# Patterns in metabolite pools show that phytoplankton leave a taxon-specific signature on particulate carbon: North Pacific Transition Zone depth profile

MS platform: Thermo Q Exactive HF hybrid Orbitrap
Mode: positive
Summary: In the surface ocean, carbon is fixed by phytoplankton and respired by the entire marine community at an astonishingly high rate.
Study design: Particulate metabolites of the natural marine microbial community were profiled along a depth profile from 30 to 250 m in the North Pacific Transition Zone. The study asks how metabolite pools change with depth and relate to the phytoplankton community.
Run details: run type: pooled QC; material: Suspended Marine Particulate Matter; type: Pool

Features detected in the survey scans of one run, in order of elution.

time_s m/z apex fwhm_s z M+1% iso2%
441 166.046 8.9e4 11 - - -
441 434.669 8.8e4 6 - - -
441 354.052 7.8e4 5 - - -
441 236.910 5.8e4 12 - - -
441 442.869 2.8e5 30 - - -
441 193.155 1.8e5 17 - - -
441 227.526 1.0e5 10 - - -
441 422.184 7.8e4 6 - - -
442 461.139 1.7e5 7 - - -
442 150.103 1.4e5 5 - - -
442 539.712 1.3e5 12 - - -
442 182.118 1.1e5 21 - - -
443 118.020 2.7e5 8 - - -
443 84.045 9.7e4 39 - - -
444 339.345 1.1e5 25 - - -
444 187.108 1.1e5 30 - - -
444 172.097 1.0e5 12 - - -
444 85.085 7.7e4 5 - - -
446 118.018 3.1e5 18 - - -
446 140.068 2.9e5 17 - - -
446 425.178 1.5e5 54 - - -
446 118.122 1.4e5 4 - - -
447 445.666 1.5e5 6 - - -
448 227.529 2.0e5 12 - - -
448 118.053 1.7e5 15 - - -
449 434.168 1.8e5 34 2 61 -
449 227.139 8.4e4 17 - - -
449 326.844 3.0e5 18 - - -
449 329.174 2.2e5 12 - - -
449 102.055 2.0e5 17 - - -
449 339.621 1.7e5 15 - - -
449 277.890 1.3e5 86 - - -
450 250.051 3.0e5 51 - - -
450 87.094 2.8e5 11 - - -
450 221.898 1.2e5 71 - - -
450 461.139 1.1e5 8 - - -
450 236.073 1.1e5 31 - - -
450 309.967 1.0e5 16 - - -
450 275.144 9.3e4 58 - - -
451 118.181 2.8e5 9 - - -
451 117.967 2.5e5 9 - - -
451 328.624 2.5e5 26 2 54 -
451 236.916 2.2e5 89 - - -
451 288.192 1.7e5 16 - - -
451 279.890 1.6e5 86 - - -
451 194.887 1.3e5 81 - - -
452 444.867 2.3e5 32 - - -
452 221.035 1.7e5 16 - - -
452 183.161 1.1e5 102 - - -
452 60.045 9.5e4 51 - - -
452 382.201 9.1e4 10 - - -
453 118.122 3.0e5 13 - - -
453 187.127 1.6e5 75 - - -
453 118.126 1.3e5 16 - - -
453 422.184 8.2e4 21 - - -
454 405.199 6.8e4 6 - - -
455 124.041 1.8e5 32 - - -
455 192.888 1.6e5 91 - - -
455 104.053 1.2e5 13 - - -
455 228.123 1.0e5 57 - - -
455 158.154 9.6e4 20 - - -
455 96.045 9.5e4 138 - - -
455 353.207 9.5e4 42 - - -
455 234.912 8.3e4 7 - - -
456 315.301 1.0e5 20 - - -
456 127.070 8.4e4 51 - - -
457 782.238 1.3e5 10 - - -
457 508.158 1.1e5 5 2 65 -
457 155.073 9.1e4 15 - - -
457 210.113 6.3e4 70 - - -
457 382.058 5.4e4 41 - - -
457 339.921 5.3e4 19 - - -
458 445.274 7.1e4 33 - - -
458 157.097 3.2e5 21 - - -
458 87.092 3.1e5 4 - - -
458 242.150 2.8e5 16 - - -
458 149.082 1.2e5 118 - - -
458 126.078 1.2e5 51 - - -
458 125.091 1.1e5 109 - - -
458 458.883 9.1e4 7 - - -
458 167.007 8.7e4 54 - - -
458 370.234 7.6e4 13 - - -
458 96.056 7.1e4 64 - - -
458 107.061 6.9e4 76 - - -
458 178.098 6.7e4 80 - - -
458 428.276 6.3e4 5 - - -
458 82.053 5.9e4 79 - - -
458 196.075 4.2e4 5 - - -
458 394.189 3.9e4 6 - - -
458 332.186 3.5e4 10 - - -
458 109.040 3.2e4 6 - - -
459 213.094 2.8e5 7 - - -
459 183.077 1.6e5 19 - - -
459 138.066 1.3e5 15 - - -
459 107.072 1.2e5 19 - - -
459 373.093 1.2e5 62 - - -
459 784.237 7.1e4 13 - - -
459 719.133 6.5e4 6 - - -
459 214.127 6.0e4 17 - - -
459 77.080 4.6e4 31 - - -
460 268.104 2.0e5 14 - - -
460 190.108 2.0e5 84 - - -
460 231.029 1.1e5 15 - - -
460 195.088 8.1e4 70 - - -
460 384.221 7.5e4 17 - - -
460 170.970 7.1e4 14 - - -
460 331.202 3.8e4 5 - - -
461 130.050 1.2e5 13 - - -
461 271.202 5.2e4 14 - - -
461 216.124 3.9e4 15 - - -
461 193.002 3.6e4 7 - - -
462 198.076 1.9e5 13 - - -
462 148.087 1.1e5 127 - - -
462 238.914 5.2e4 19 - - -
462 110.080 4.9e4 26 - - -
462 104.107 4.6e4 16 - - -
463 296.046 1.7e5 67 - - -
464 356.938 4.6e4 9 - - -
464 185.201 3.9e4 9 - - -
465 281.888 4.4e4 19 - - -
466 193.020 1.3e5 15 - - -
466 249.123 4.9e4 32 - - -
466 184.133 4.8e4 24 - - -
466 195.121 4.7e4 15 - - -
466 141.102 4.3e4 10 - - -
466 435.167 4.1e4 17 - - -
466 167.118 3.6e4 5 - - -
466 97.065 3.2e4 11 - - -
467 103.087 3.3e5 4 - - -
467 131.118 3.2e5 106 - - -
467 89.071 2.9e5 4 - - -
467 117.066 2.5e5 5 - - -
467 73.077 2.4e5 6 - - -
467 127.087 2.2e5 69 - - -
467 156.077 2.1e5 182 - - -
467 75.056 2.1e5 4 - - -
467 86.061 1.9e5 84 - - -
467 85.077 1.6e5 5 - - -
467 131.082 1.5e5 4 - - -
467 87.056 1.4e5 58 - - -
467 176.092 1.4e5 18 - - -
467 168.077 1.2e5 48 - - -
467 232.119 1.2e5 13 - - -
467 89.035 1.2e5 4 - - -
467 414.989 1.2e5 4 - - -
467 105.954 1.2e5 65 - - -
467 105.066 1.2e5 28 - - -
467 323.175 1.2e5 14 - - -
467 88.051 1.1e5 4 - - -
467 181.108 1.1e5 28 - - -
467 137.082 1.1e5 11 - - -
467 136.062 1.0e5 13 - - -
467 100.051 9.7e4 4 - - -
467 129.077 9.5e4 21 - - -
467 117.103 9.2e4 6 - - -
467 145.097 8.6e4 17 - - -
467 84.045 8.5e4 119 - - -
467 152.047 8.4e4 38 - - -
467 150.113 7.8e4 22 - - -
467 139.098 7.8e4 11 - - -
467 191.093 7.4e4 18 - - -
467 72.045 7.4e4 35 - - -
467 134.118 7.3e4 17 - - -
467 446.865 6.9e4 9 - - -
467 211.300 6.8e4 33 - - -
467 302.139 6.8e4 19 - - -
467 215.103 6.6e4 12 - - -
467 167.082 6.4e4 38 - - -
467 128.071 6.2e4 20 - - -
467 184.108 6.2e4 6 - - -
467 182.129 6.1e4 19 - - -
467 354.051 6.1e4 38 - - -
467 312.910 6.1e4 39 - - -
467 102.075 6.0e4 92 - - -
467 130.134 5.9e4 56 - - -
467 200.128 5.7e4 26 - - -
467 196.144 5.3e4 10 - - -
467 99.092 5.2e4 43 - - -
467 156.102 4.7e4 20 - - -
467 197.129 4.7e4 14 - - -
467 131.163 4.4e4 31 - - -
467 249.185 4.1e4 6 - - -
467 199.181 3.9e4 4 - - -
467 169.108 3.6e4 7 - - -
468 96.058 7.3e4 53 - - -
468 173.092 6.2e4 12 - - -
468 179.093 5.0e4 8 - - -
468 108.056 4.1e4 9 - - -
468 154.061 3.6e4 19 - - -
468 171.084 3.6e4 14 - - -
468 226.108 3.5e4 12 - - -
469 136.022 4.3e4 15 - - -
469 138.091 3.7e4 10 - - -
471 138.137 1.6e5 16 - - -
471 401.248 1.1e5 88 - - -
471 163.075 5.2e4 15 - - -
471 658.250 4.7e4 47 - - -
471 195.113 4.5e4 43 - - -
471 394.189 4.4e4 20 - - -
471 182.081 4.2e4 16 - - -
471 158.118 3.5e4 6 - - -
472 152.071 2.0e5 16 - - -
472 93.138 1.6e5 14 - - -
472 92.132 4.6e4 13 - - -
473 205.109 6.1e4 64 - - -
473 163.087 4.6e4 41 - - -
473 73.065 3.9e4 22 - - -
474 180.113 6.6e4 39 - - -
474 96.081 6.3e4 45 - - -
474 285.030 5.9e4 63 - - -
474 229.118 5.2e4 46 - - -
474 152.057 4.8e4 7 - - -
474 161.096 4.4e4 28 - - -
474 107.050 3.9e4 13 - - -
474 230.150 3.5e4 8 - - -
475 113.000 9.0e4 9 - - -
475 134.071 6.7e4 47 - - -
475 624.699 5.3e4 6 - - -
475 142.123 5.3e4 25 - - -
475 179.093 4.9e4 8 - - -
475 60.064 4.9e4 30 - - -
475 175.087 4.6e4 102 - - -
475 126.092 4.2e4 21 - - -
475 152.118 4.2e4 21 - - -
475 155.118 3.8e4 10 - - -
475 281.149 3.7e4 8 - - -
475 143.067 3.4e4 7 - - -
476 578.274 9.6e4 65 - - -
476 123.021 6.3e4 12 - - -
476 329.125 6.0e4 26 - - -
476 159.077 5.2e4 40 - - -
476 91.095 4.8e4 32 - - -
476 142.052 4.2e4 7 - - -
476 243.593 3.8e4 10 - - -
477 149.023 2.0e5 163 - - -
477 315.158 1.8e5 66 - - -
477 172.133 1.2e5 40 - - -
477 206.101 8.4e4 13 - - -
477 218.139 7.9e4 17 - - -
477 279.159 5.0e4 37 - - -
477 144.081 4.7e4 14 - - -
477 211.144 4.0e4 20 - - -
477 141.034 3.7e4 10 - - -
477 867.340 3.2e4 9 - - -
478 269.088 2.9e5 21 - - -
478 146.081 1.1e5 14 - - -
478 246.134 7.8e4 58 - - -
478 227.525 6.1e4 26 - - -
479 291.070 1.0e5 21 - - -
479 329.280 5.9e4 26 - - -
479 194.129 4.3e4 44 - - -
479 150.091 4.2e4 9 - - -
479 122.097 4.0e4 45 - - -
479 297.159 4.0e4 8 - - -
479 137.936 3.9e4 10 - - -
479 97.065 3.5e4 9 - - -
479 133.076 9.7e4 15 - - -
479 161.092 6.7e4 52 - - -
479 92.050 4.6e4 10 - - -
479 232.138 4.0e4 38 - - -
479 416.185 3.5e4 15 - - -
480 201.025 1.4e5 12 - - -
480 330.141 8.6e4 20 - - -
480 137.637 7.9e4 13 - - -
480 93.058 7.4e4 16 - - -
480 230.096 6.5e4 20 - - -
480 123.055 5.8e4 36 - - -
480 146.060 5.3e4 16 - - -
480 396.169 4.5e4 16 - - -
480 249.185 3.8e4 11 - - -
480 204.113 3.7e4 5 - - -
480 167.118 3.5e4 7 - - -
481 100.113 1.1e5 84 - - -
481 138.475 7.2e4 13 - - -
481 147.977 5.8e4 61 - - -
481 137.107 4.5e4 26 - - -
481 143.067 4.2e4 5 - - -
481 161.082 3.7e4 6 - - -
481 783.240 3.5e4 4 - - -
482 208.116 1.1e5 15 - - -
483 139.052 2.6e5 14 - - -
483 174.124 7.2e4 19 - - -
483 397.912 6.3e4 49 - - -
483 340.165 4.9e4 37 - - -
483 194.093 3.8e4 8 - - -
483 111.075 3.3e4 13 - - -
484 188.038 1.6e5 11 - - -
484 191.089 1.2e5 13 - - -
484 145.979 1.1e5 62 - - -
484 136.076 7.4e4 25 - - -
484 208.100 5.5e4 15 - - -
484 227.529 5.1e4 27 - - -
484 219.124 4.3e4 18 - - -
484 121.076 3.7e4 11 - - -
485 217.108 6.0e4 49 - - -
485 186.113 4.4e4 15 - - -
485 159.092 4.2e4 16 - - -
485 245.150 3.5e4 6 - - -
486 256.166 5.0e4 49 - - -
486 784.237 3.4e4 7 - - -
487 213.094 2.6e5 16 - - -
487 447.161 6.6e4 8 - - -
487 182.093 6.4e4 36 - - -
487 257.165 6.3e4 66 - - -
487 399.911 6.0e4 48 - - -
487 170.970 5.5e4 10 - - -
487 329.623 5.4e4 11 - - -
487 382.045 4.3e4 38 - - -
487 405.200 4.3e4 8 - - -
487 225.123 3.4e4 7 - - -
488 141.051 2.9e5 41 - - -
488 132.965 1.2e5 61 - - -
488 164.082 8.5e4 87 - - -
488 193.109 6.5e4 21 - - -
488 149.071 5.0e4 36 - - -
488 160.108 5.0e4 18 - - -
488 92.071 5.0e4 45 - - -
488 196.145 3.9e4 17 - - -
489 127.062 1.3e5 69 - - -
489 204.087 7.2e4 21 - - -
489 349.150 6.6e4 15 - - -
489 222.097 5.3e4 15 - - -
489 186.076 4.6e4 7 - - -
489 138.091 4.4e4 13 - - -
489 615.261 3.4e4 7 - - -
489 277.199 5.4e4 34 - - -
489 243.207 5.3e4 57 - - -
489 243.134 4.2e4 13 - - -
489 211.108 4.1e4 14 - - -
489 234.134 4.0e4 7 - - -
490 132.138 5.3e4 44 - - -
490 402.614 4.9e4 29 - - -
490 142.052 4.3e4 27 - - -
490 97.065 3.8e4 11 - - -
490 126.111 3.7e4 18 - - -
490 216.124 3.3e4 10 - - -
491 238.915 4.5e4 31 - - -
491 179.054 4.2e4 44 - - -
491 332.186 3.7e4 12 - - -
491 94.547 3.6e4 20 - - -
492 455.181 2.7e5 13 1 20 -
492 170.093 1.2e5 15 - - -
492 166.050 6.7e4 71 - - -
492 240.143 6.6e4 67 - - -
492 179.118 5.6e4 9 - - -
492 182.129 5.4e4 46 - - -
492 104.107 4.8e4 7 - - -
492 136.022 4.8e4 17 - - -
492 487.179 4.6e4 5 - - -
492 154.086 4.5e4 16 - - -
492 137.082 4.4e4 14 - - -
492 155.107 3.9e4 7 - - -
492 236.910 3.8e4 25 - - -
492 222.149 3.5e4 6 - - -
492 73.077 3.3e4 5 - - -
493 266.075 5.7e4 13 - - -
493 194.093 4.4e4 9 - - -
493 173.129 4.3e4 21 - - -
493 100.059 3.8e4 9 - - -
494 301.140 1.5e5 15 - - -
494 477.163 1.1e5 12 - - -
494 144.079 6.9e4 12 - - -
494 172.110 5.4e4 47 - - -
494 196.097 5.0e4 40 - - -
494 181.127 4.1e4 15 - - -
494 86.072 3.8e4 6 - - -
494 95.086 3.6e4 6 - - -
495 180.088 1.2e5 13 - - -
496 165.062 6.3e4 40 - - -
496 199.181 3.3e4 16 - - -
497 185.092 1.7e5 18 - - -
497 242.223 5.2e4 12 - - -
497 256.059 4.2e4 12 - - -
498 276.093 7.1e4 22 - - -
498 181.031 6.6e4 43 - - -
498 272.970 3.8e4 13 - - -
499 274.057 1.6e5 31 - - -
499 434.168 1.1e5 27 2 67 -
499 228.196 9.3e4 127 - - -
499 122.007 6.2e4 34 - - -
499 163.075 5.1e4 104 - - -
499 335.165 5.0e4 8 - - -
499 102.034 3.6e4 6 - - -
499 281.888 4.5e4 22 - - -
499 149.071 3.1e4 5 - - -
500 98.080 5.8e4 16 - - -
500 166.071 4.8e4 51 - - -
500 122.060 4.1e4 6 - - -
500 128.954 3.8e4 7 - - -
500 165.077 3.7e4 6 - - -
500 152.118 3.4e4 10 - - -
500 60.056 3.3e4 6 - - -
500 82.066 3.2e4 7 - - -
501 174.113 2.3e5 25 - - -
501 178.107 1.0e5 21 - - -
501 461.139 7.0e4 42 - - -
501 295.117 6.7e4 31 - - -
501 243.593 5.8e4 25 - - -
501 166.083 5.5e4 40 - - -
501 329.280 4.5e4 28 - - -
